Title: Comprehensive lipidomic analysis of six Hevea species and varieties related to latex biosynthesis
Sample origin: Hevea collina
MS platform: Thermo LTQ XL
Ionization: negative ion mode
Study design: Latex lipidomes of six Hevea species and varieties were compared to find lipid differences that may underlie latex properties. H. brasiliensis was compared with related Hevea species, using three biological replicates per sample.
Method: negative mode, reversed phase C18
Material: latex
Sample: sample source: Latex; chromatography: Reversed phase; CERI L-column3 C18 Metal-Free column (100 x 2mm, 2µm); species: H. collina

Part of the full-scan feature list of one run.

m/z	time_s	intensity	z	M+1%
1129.3	1093	6.8e3	-	-
517.1	1093	3.6e3	-	-
702.5	1099	6.9e3	-	-
685.2	1101	5.3e3	-	-
880.4	1101	2.0e3	-	-
250.2	1103	3.1e3	-	-
1173.8	1108	1.3e4	1	86
795.6	1108	8.7e3	1	62
673.5	1116	4.2e3	-	-
1175.8	1124	1.1e5	1	76
1221.8	1124	9.1e4	-	-
1238.8	1124	3.8e4	1	75
1211.8	1124	3.1e4	1	94
1223.8	1124	3.0e4	1	35
989.6	1124	6.4e3	-	-
642.1	1124	2.3e3	-	-
503.1	1137	2.1e3	-	-
699.5	1141	8.8e3	1	55
485.3	1141	6.3e3	-	-
814.6	1147	8.1e3	1	58
1262.7	1147	2.3e3	-	-
831.6	1148	3.0e3	-	-
642.1	1148	2.2e3	-	-
1146.0	1154	2.1e3	-	-
233.2	1164	6.9e3	-	-
1190.6	1164	2.4e3	-	-
593.2	1166	1.1e4	-	-
543.1	1166	5.8e3	-	-
637.2	1168	5.8e3	-	-
250.1	1168	2.5e3	-	-
1129.3	1173	7.8e3	-	-
996.7	1173	4.8e3	-	-
667.5	1173	3.2e3	-	-
1001.3	1173	2.0e3	-	-
991.7	1178	7.1e3	1	51
1122.3	1192	2.7e3	-	-
860.6	1196	2.3e4	1	44
850.6	1196	1.2e4	-	-
814.6	1196	9.1e3	1	59
877.6	1196	9.0e3	1	72
701.5	1200	4.3e3	-	-
1262.6	1203	2.1e3	-	-
713.2	1210	2.1e4	-	-
1059.7	1214	1.3e4	1	69
543.0	1214	6.4e3	-	-
1076.7	1214	6.2e3	-	-
842.6	1223	5.9e3	-	-
832.6	1226	3.9e3	-	-
641.1	1229	8.7e3	-	-
874.7	1232	1.1e4	1	51
864.6	1232	7.2e3	1	48
891.7	1232	5.9e3	1	60
828.7	1232	4.0e3	-	-
486.3	1232	1.9e3	-	-
593.2	1237	1.1e4	-	-
791.2	1247	4.6e3	-	-
1122.3	1247	2.4e3	-	-
695.5	1250	4.2e3	1	56
1146.0	1254	2.6e3	-	-
642.1	1263	2.8e3	-	-
888.7	1267	5.6e4	1	58
878.6	1267	3.3e4	1	57
905.7	1267	2.5e4	1	57
842.7	1267	2.2e4	1	46
956.7	1267	1.2e4	1	57
940.7	1271	4.8e3	-	-
250.2	1271	3.2e3	-	-
641.1	1279	6.2e3	-	-
485.3	1283	5.4e3	1	38
593.2	1286	1.1e4	-	-
737.6	1286	4.5e3	-	-
1001.3	1286	2.5e3	-	-
860.6	1289	6.7e3	-	-
870.7	1292	1.3e4	1	53
887.7	1292	6.6e3	-	-
824.7	1292	4.1e3	-	-
892.7	1298	7.2e3	-	-
517.1	1298	3.4e3	-	-
902.7	1302	1.2e4	1	63
952.7	1314	1.5e4	1	61
969.7	1314	6.3e3	1	94
942.7	1314	3.8e3	-	-
641.1	1316	6.7e3	-	-
1303.8	1326	7.4e3	-	-
898.7	1326	4.1e3	-	-
642.1	1330	3.1e3	-	-
916.7	1334	1.6e4	-	-
716.6	1334	7.9e3	-	-
906.7	1334	7.9e3	-	-
933.7	1334	5.3e3	-	-
543.1	1338	5.3e3	-	-
984.7	1338	3.0e3	-	-
924.7	1340	1.2e4	1	76
942.7	1340	3.3e3	-	-
250.2	1340	3.1e3	-	-
914.7	1343	3.9e3	-	-
911.7	1351	1.9e4	1	82
765.6	1351	6.5e3	-	-
791.2	1355	4.7e3	-	-
807.2	1355	2.8e3	-	-
718.6	1360	1.4e4	1	46
728.6	1360	1.4e4	1	42
682.6	1360	1.1e4	-	-
1001.3	1360	3.1e3	-	-
745.6	1365	1.1e4	-	-
1077.3	1365	2.7e3	-	-
1122.3	1365	2.5e3	-	-
295.0	1365	1.9e3	-	-
1306.8	1369	3.4e3	-	-
925.2	1372	2.3e3	-	-
242.3	1375	1.4e3	-	-
900.7	1378	2.0e4	1	63
883.7	1378	1.5e4	1	74
917.7	1378	1.2e4	-	-
873.6	1378	4.6e3	-	-
890.7	1382	4.5e3	-	-
926.7	1386	1.8e4	1	74
943.7	1386	9.9e3	1	37
789.2	1390	2.6e4	1	61
715.2	1390	3.5e3	-	-
250.2	1399	2.6e3	-	-
233.2	1403	7.5e3	-	-
543.1	1403	4.7e3	-	-
1122.3	1403	2.7e3	-	-
1262.7	1408	2.2e3	-	-
859.7	1416	2.0e4	1	65
981.2	1416	1.8e3	-	-
885.7	1420	3.0e4	1	55
876.7	1420	6.2e3	-	-
927.7	1424	3.8e3	-	-
250.2	1433	2.7e3	-	-
928.7	1437	4.7e4	1	52
945.7	1437	1.7e4	-	-
918.7	1437	1.1e4	-	-
638.2	1445	2.4e3	-	-
642.1	1453	2.4e3	-	-
790.2	1455	1.6e4	-	-
593.2	1455	1.2e4	-	-
1077.3	1455	2.9e3	-	-
249.1	1459	1.8e4	-	-
1031.8	1459	3.5e3	-	-
1057.8	1461	3.6e3	-	-
543.1	1468	4.5e3	-	-
887.7	1472	6.1e4	1	62
877.7	1472	1.6e4	1	72
517.1	1477	3.7e3	-	-
219.8	1477	2.1e3	-	-
502.1	1497	4.6e3	-	-
1033.8	1500	3.5e3	-	-
1059.8	1507	4.2e3	-	-
807.2	1507	2.7e3	-	-
790.2	1515	1.3e4	-	-
638.2	1520	3.4e3	-	-
485.3	1522	8.7e3	-	-
580.9	1522	3.4e3	-	-
1146.0	1522	2.5e3	-	-
249.1	1524	1.7e4	-	-
641.1	1524	7.1e3	1	25
915.7	1527	7.0e3	1	89
1229.9	1529	4.5e3	-	-
1256.9	1529	2.8e3	-	-
807.2	1532	2.7e3	-	-
1262.7	1532	2.1e3	-	-
789.2	1535	3.0e4	-	-
485.3	1535	1.7e4	1	39
501.1	1535	1.4e4	-	-
233.2	1535	7.6e3	-	-
531.0	1535	5.3e3	-	-
581.0	1535	3.9e3	-	-
305.1	1535	3.0e3	-	-
1255.9	1539	2.7e3	-	-
926.2	1561	2.4e3	-	-
637.1	1565	6.5e3	-	-
1078.3	1568	3.2e3	-	-
1002.3	1574	3.9e3	-	-
594.2	1578	5.9e3	-	-
219.9	1578	2.2e3	-	-
735.2	1578	1.6e3	-	-
531.0	1619	2.3e3	-	-
250.1	1628	2.7e3	-	-
638.2	1644	2.4e3	-	-
1003.3	1644	2.1e3	-	-
641.1	1653	5.3e3	1	38
789.2	1662	3.2e4	-	-
631.0	1662	2.1e3	-	-
226.9	1662	2.1e3	-	-
1262.7	1666	2.1e3	-	-
792.2	1670	2.6e3	-	-
261.9	1677	2.4e3	-	-
250.2	1681	2.7e3	-	-
944.2	1685	2.7e3	-	-
1146.0	1689	2.8e3	-	-
713.2	1709	3.9e4	1	50
593.2	1709	1.6e4	-	-
791.2	1709	6.5e3	1	39
685.2	1709	4.3e3	-	-
531.0	1713	3.6e3	-	-
1003.3	1713	2.8e3	-	-
250.2	1713	2.2e3	-	-
517.1	1721	3.9e3	-	-
581.0	1721	2.7e3	-	-
715.2	1725	5.3e3	-	-
502.1	1725	4.6e3	-	-
261.9	1725	3.2e3	-	-
852.2	1725	2.6e3	-	-
1002.3	1734	6.4e3	-	-
219.9	1742	2.1e3	-	-
789.2	1746	3.6e4	-	-
883.2	1746	3.7e3	-	-
944.2	1746	3.0e3	-	-
1093.3	1750	2.5e3	-	-
234.1	1754	2.0e3	-	-
790.2	1758	2.0e4	1	28
1002.3	1758	8.1e3	-	-
685.2	1758	5.0e3	-	-
425.1	1758	5.0e3	-	-
517.1	1762	4.0e3	-	-
311.2	1767	2.1e3	-	-
593.2	1771	1.7e4	1	39
805.2	1775	2.2e4	1	54
711.2	1775	2.8e3	-	-
881.2	1779	2.0e4	-	-
1001.3	1779	1.1e4	-	-
233.2	1779	6.2e3	-	-
1078.3	1779	5.1e3	-	-
925.2	1783	6.9e3	1	78
305.1	1783	2.1e3	-	-
944.2	1787	2.9e3	-	-
263.9	1791	2.9e3	-	-
1077.3	1796	6.1e3	-	-
1003.3	1796	3.2e3	-	-
249.1	1800	1.7e4	1	14
1129.3	1804	7.9e3	-	-
485.3	1808	1.3e4	1	33
807.2	1808	3.5e3	-	-
481.0	1808	2.3e3	-	-
882.2	1812	1.3e4	1	28
517.1	1816	4.2e3	-	-
226.9	1816	2.5e3	-	-
685.2	1829	4.7e3	-	-
1122.3	1832	3.3e3	-	-
503.1	1835	2.2e3	-	-
593.2	1840	1.4e4	-	-
637.1	1843	7.6e3	1	47
729.2	1843	3.0e3	-	-
789.2	1855	3.0e4	-	-
317.0	1859	2.8e3	-	-
791.2	1862	4.4e3	-	-
501.1	1866	1.1e4	1	36
384.9	1880	3.2e3	-	-
593.2	1882	9.5e3	-	-
1106.1	1882	3.3e3	-	-
502.1	1884	4.2e3	-	-
316.9	1886	6.2e3	-	-
425.1	1887	2.4e3	-	-
249.1	1893	1.3e4	-	-
316.9	1898	6.0e3	-	-
233.2	1898	5.8e3	-	-
642.1	1902	2.6e3	-	-
1262.7	1902	2.4e3	-	-
1122.3	1902	3.4e3	-	-
1146.0	1902	2.9e3	-	-
485.3	1902	2.0e3	-	-
501.1	1903	9.5e3	1	36
425.1	1905	2.1e3	-	-
249.1	1918	1.4e4	-	-
242.9	1920	3.5e3	-	-
233.2	1925	6.0e3	-	-
1262.7	1928	2.4e3	-	-
501.1	1933	7.4e3	-	-
304.9	1935	3.0e3	-	-
1163.1	1935	2.1e3	-	-
250.1	1937	2.6e3	-	-
214.9	1940	1.7e3	-	-
311.0	1941	2.6e3	-	-
544.1	1941	2.2e3	-	-
1106.1	1948	3.1e3	-	-
249.1	1949	1.5e4	-	-
1262.7	1949	2.8e3	-	-
304.9	1951	6.9e3	-	-
233.1	1952	6.2e3	-	-
1190.6	1952	2.5e3	-	-
593.1	1952	1.8e3	-	-
425.1	1953	2.1e3	-	-
304.9	1957	9.4e3	-	-
880.4	1957	2.2e3	-	-
233.1	1962	5.2e3	-	-
249.1	1968	1.5e4	-	-
214.9	1970	2.8e3	-	-
502.2	1972	2.0e3	-	-
242.9	1973	2.6e3	-	-
249.1	1975	1.4e4	-	-
304.9	1976	9.0e3	-	-
321.9	1976	3.1e3	-	-
641.1	1977	9.8e3	-	-
434.9	1979	3.3e3	-	-
321.9	1984	3.1e3	-	-
1129.3	1988	7.5e3	-	-
1190.6	1991	2.5e3	-	-
249.1	1991	1.5e4	-	-
233.2	1991	6.5e3	-	-
304.9	1992	1.0e4	-	-
208.0	1995	1.4e3	-	-
304.9	1998	9.8e3	-	-
1146.0	1999	2.2e3	-	-
250.2	1999	3.1e3	-	-
543.1	2005	7.2e3	-	-
485.1	2005	2.4e3	-	-
1122.3	2007	3.2e3	-	-
1190.6	2008	2.1e3	-	-
543.1	2009	5.6e3	-	-
214.9	2012	3.6e3	-	-
434.9	2013	2.6e3	-	-
1146.0	2017	2.7e3	-	-
233.2	2018	6.6e3	-	-
1262.7	2029	2.6e3	-	-
321.9	2031	3.0e3	-	-
880.4	2031	2.0e3	-	-
214.9	2032	2.0e3	-	-
295.0	2043	1.6e3	-	-
249.1	2044	1.6e4	-	-
1190.6	2044	2.4e3	-	-
1146.0	2048	2.9e3	-	-
641.1	2050	1.0e4	-	-
233.1	2053	5.3e3	-	-
1313.1	2053	1.9e3	-	-
233.2	2056	5.1e3	-	-
1262.7	2057	2.8e3	-	-
544.1	2064	2.0e3	-	-
233.2	2066	6.1e3	-	-
214.9	2066	2.5e3	-	-
1190.6	2069	2.1e3	-	-
880.4	2071	2.1e3	-	-
249.1	2081	1.5e4	-	-
233.1	2081	6.2e3	-	-
1262.7	2083	2.3e3	-	-
1190.6	2083	2.1e3	-	-
880.4	2087	1.9e3	-	-
